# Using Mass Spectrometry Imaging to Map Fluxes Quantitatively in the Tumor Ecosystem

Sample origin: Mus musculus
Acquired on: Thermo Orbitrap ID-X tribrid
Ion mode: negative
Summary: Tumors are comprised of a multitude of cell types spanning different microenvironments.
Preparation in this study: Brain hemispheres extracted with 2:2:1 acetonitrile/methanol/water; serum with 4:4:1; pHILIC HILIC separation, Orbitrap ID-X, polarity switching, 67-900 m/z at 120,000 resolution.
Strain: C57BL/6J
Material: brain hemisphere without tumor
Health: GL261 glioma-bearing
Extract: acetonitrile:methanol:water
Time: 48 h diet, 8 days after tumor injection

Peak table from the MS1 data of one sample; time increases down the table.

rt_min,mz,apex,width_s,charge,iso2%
8.16,274.981,1.7e4,10,-,-
8.16,205.035,7.4e3,10,-,-
8.16,249.062,2.9e3,15,-,-
8.16,110.970,2.1e3,10,-,-
8.19,305.069,1.3e4,10,2,-
8.19,667.067,6.2e3,12,1,52
8.19,588.076,5.8e3,10,-,-
8.19,479.047,3.9e3,13,-,-
8.19,289.068,3.5e3,10,-,-
8.19,271.058,2.6e3,8,-,-
8.19,277.056,2.6e3,15,-,-
8.19,67.906,2.2e3,8,-,-
8.19,333.029,2.0e3,12,-,-
8.19,116.035,2.0e3,31,-,-
8.19,501.032,1.6e3,8,-,-
8.22,360.949,5.5e3,8,-,-
8.22,93.019,4.0e3,33,-,-
8.22,86.974,3.9e3,12,-,-
8.22,261.073,3.7e3,10,-,-
8.22,156.941,3.7e3,23,-,-
8.22,174.938,3.4e3,10,-,-
8.22,270.926,3.1e3,8,-,-
8.22,92.025,2.7e3,10,-,-
8.22,312.901,2.6e3,6,-,-
8.22,294.907,2.2e3,10,-,-
8.22,256.906,1.8e3,13,-,-
8.22,264.952,1.6e3,12,-,-
8.25,86.975,3.0e4,6,-,-
8.25,196.939,2.7e4,11,-,-
8.25,392.877,6.1e3,8,-,-
8.25,387.037,4.4e3,6,-,-
8.25,265.021,4.3e3,11,-,-
8.25,314.881,3.7e3,10,-,-
8.25,194.937,3.7e3,11,-,-
8.25,154.966,2.6e3,13,-,-
8.25,252.915,1.8e3,10,-,-
8.28,98.956,2.9e4,10,-,-
8.28,94.990,2.1e4,8,-,-
8.28,174.952,8.7e3,12,-,-
8.28,173.494,4.9e3,19,-,-
